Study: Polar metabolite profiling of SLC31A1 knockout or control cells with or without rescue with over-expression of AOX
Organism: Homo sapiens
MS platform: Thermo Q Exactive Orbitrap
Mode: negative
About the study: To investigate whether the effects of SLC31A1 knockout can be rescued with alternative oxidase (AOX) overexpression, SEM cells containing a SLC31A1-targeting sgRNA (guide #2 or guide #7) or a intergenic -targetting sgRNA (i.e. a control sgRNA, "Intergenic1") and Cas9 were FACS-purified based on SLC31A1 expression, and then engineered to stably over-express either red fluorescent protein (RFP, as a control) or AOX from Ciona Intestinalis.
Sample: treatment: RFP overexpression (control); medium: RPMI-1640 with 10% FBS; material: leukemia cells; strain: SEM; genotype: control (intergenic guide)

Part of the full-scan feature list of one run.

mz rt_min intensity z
382.965 6.86 1.1e5 -
146.046 6.87 1.6e6 -
161.009 6.87 1.2e6 -
120.999 6.87 1.1e6 -
165.997 6.87 1.1e6 -
275.041 6.87 1.0e6 1
112.988 6.87 9.8e5 -
275.022 6.87 9.5e5 -
142.015 6.87 9.0e5 -
159.011 6.87 7.3e5 -
287.041 6.87 6.5e5 1
249.062 6.87 6.5e5 -
245.030 6.87 4.7e5 -
593.959 6.87 3.6e5 -
377.073 6.87 3.6e5 1
318.052 6.87 3.5e5 -
126.905 6.87 3.4e5 -
235.046 6.87 3.3e5 -
555.023 6.87 3.3e5 -
274.025 6.87 2.8e5 -
361.023 6.87 2.8e5 -
307.067 6.87 2.7e5 -
324.066 6.87 2.3e5 -
417.069 6.87 2.2e5 1
161.036 6.87 2.1e5 -
518.963 6.87 1.9e5 -
103.040 6.87 1.8e5 -
118.030 6.87 1.8e5 -
377.054 6.87 1.8e5 -
288.975 6.87 1.8e5 -
201.982 6.87 1.8e5 -
169.062 6.87 1.7e5 -
433.062 6.87 1.4e5 -
303.072 6.87 1.3e5 -
322.997 6.87 1.3e5 -
125.007 6.87 1.2e5 -
91.249 6.87 1.1e5 -
215.056 6.87 1.1e5 -
406.993 6.87 1.0e5 -
389.054 6.87 9.5e4 -
311.063 6.87 9.4e4 -
363.075 6.87 9.4e4 -
523.075 6.87 9.2e4 -
407.064 6.87 7.6e4 -
71.014 6.89 6.4e5 -
116.035 6.89 3.3e5 -
151.052 6.89 2.9e5 -
139.999 6.89 2.4e5 -
220.083 6.89 2.0e5 -
122.007 6.89 1.9e5 -
320.051 6.89 1.9e5 -
274.057 6.89 1.6e5 -
174.041 6.89 1.4e5 -
393.038 6.89 1.3e5 -
132.030 6.89 1.1e5 -
782.951 6.89 1.0e5 -
425.004 6.89 9.1e4 -
386.973 6.89 9.0e4 -
291.009 6.91 1.8e5 -
608.977 6.91 1.1e5 -
116.072 6.92 1.4e6 -
289.029 6.92 1.2e6 -
122.086 6.92 1.1e6 -
207.051 6.92 6.5e5 -
319.068 6.92 5.3e5 -
275.997 6.92 5.1e5 -
152.996 6.92 4.8e5 -
76.012 6.92 4.1e5 -
359.062 6.92 2.2e5 -
317.052 6.92 2.1e5 -
200.057 6.92 2.1e5 -
431.095 6.92 2.1e5 -
156.996 6.92 1.3e5 -
298.003 6.92 1.3e5 -
334.991 6.92 1.0e5 -
157.051 6.92 9.4e4 -
309.083 6.92 8.2e4 -
319.988 6.94 1.3e5 -
275.004 6.94 4.5e5 -
245.040 6.94 2.6e5 -
315.036 6.94 2.5e5 -
73.029 6.94 2.1e5 -
320.063 6.94 1.2e5 -
385.089 6.94 1.1e5 -
296.477 6.94 1.1e5 -
390.037 6.96 1.0e6 -
365.030 6.96 2.5e5 -
290.033 6.96 1.8e5 -
251.077 6.96 1.5e5 -
305.052 6.97 6.1e5 1
193.024 6.97 3.4e5 -
322.004 6.97 3.3e5 -
72.993 6.97 2.9e5 -
273.073 6.97 2.3e5 -
203.056 6.97 1.9e5 -
126.020 6.97 1.8e5 -
278.013 6.97 1.6e5 -
114.020 6.97 1.5e5 -
405.029 6.97 1.2e5 -
182.046 6.97 1.2e5 -
201.088 6.97 1.1e5 -
320.070 6.97 8.9e4 -
244.008 6.97 8.9e4 -
431.065 6.97 7.7e4 -
413.084 6.97 7.1e4 -
122.025 6.99 4.8e5 -
237.062 6.99 2.4e5 -
294.994 6.99 1.7e5 -
219.015 6.99 1.5e5 -
503.050 6.99 1.5e5 -
465.069 6.99 1.2e5 -
144.002 6.99 1.1e5 -
255.063 6.99 8.3e4 -
357.047 6.99 7.3e4 -
447.059 6.99 7.1e4 -
409.044 7.01 2.1e5 -
405.069 7.01 1.7e5 -
493.064 7.01 1.2e5 -
373.022 7.01 7.9e4 -
85.030 7.02 1.0e6 -
397.042 7.02 3.6e5 -
197.031 7.02 2.1e5 -
123.056 7.02 2.0e5 -
144.030 7.02 1.7e5 -
135.057 7.02 1.7e5 -
495.063 7.02 1.6e5 -
124.040 7.02 1.4e5 -
115.076 7.02 1.3e5 -
221.067 7.02 1.1e5 -
293.176 7.02 1.1e5 -
139.005 7.02 1.0e5 -
392.092 7.02 8.7e4 -
185.082 7.02 7.7e4 -
254.015 7.02 7.5e4 -
285.025 7.02 7.3e4 -
381.990 7.04 1.9e5 -
230.011 7.04 1.1e6 1
265.057 7.04 1.0e6 1
231.051 7.04 7.1e5 -
71.014 7.04 6.3e5 -
215.020 7.04 4.7e5 -
150.002 7.04 3.6e5 -
193.036 7.04 3.3e5 -
167.005 7.04 3.1e5 -
349.078 7.04 1.9e5 1
343.068 7.04 1.8e5 -
228.997 7.04 1.8e5 -
213.041 7.04 1.6e5 -
237.125 7.04 1.4e5 -
191.029 7.04 1.3e5 -
123.015 7.04 1.3e5 -
201.004 7.04 1.1e5 -
460.078 7.06 4.5e5 -
244.055 7.06 1.0e5 -
351.012 7.07 7.6e5 -
217.036 7.07 7.2e5 -
120.070 7.07 6.9e5 -
241.021 7.07 4.2e5 -
183.030 7.07 3.8e5 -
169.014 7.07 3.8e5 -
159.030 7.07 3.8e5 -
369.003 7.07 2.8e5 -
199.025 7.07 2.4e5 -
273.062 7.07 1.8e5 -
199.991 7.07 1.6e5 -
389.091 7.07 1.6e5 -
115.040 7.07 1.5e5 -
197.996 7.07 1.4e5 -
292.011 7.07 1.3e5 -
423.059 7.07 1.2e5 -
485.078 7.07 1.2e5 -
276.073 7.07 1.0e5 -
185.046 7.07 1.0e5 -
412.959 7.07 8.5e4 -
535.112 7.07 7.2e4 -
261.091 7.09 1.2e5 -
380.987 7.09 1.2e6 -
201.041 7.09 1.1e6 1
243.051 7.09 1.0e6 -
141.019 7.09 8.6e5 -
113.024 7.09 7.1e5 -
263.066 7.09 6.8e5 1
172.033 7.09 6.0e5 -
287.058 7.09 4.8e5 1
233.048 7.09 4.7e5 -
151.061 7.09 3.3e5 -
143.035 7.09 3.0e5 -
271.046 7.09 2.5e5 -
225.041 7.09 1.8e5 -
139.005 7.09 1.6e5 -
394.992 7.09 1.3e5 -
171.103 7.09 1.3e5 -
197.977 7.09 1.2e5 -
423.080 7.09 1.0e5 -
134.025 7.09 1.0e5 -
345.064 7.09 1.0e5 -
410.057 7.09 8.9e4 -
153.020 7.12 7.2e5 -
219.051 7.12 4.2e5 -
242.029 7.12 3.6e5 -
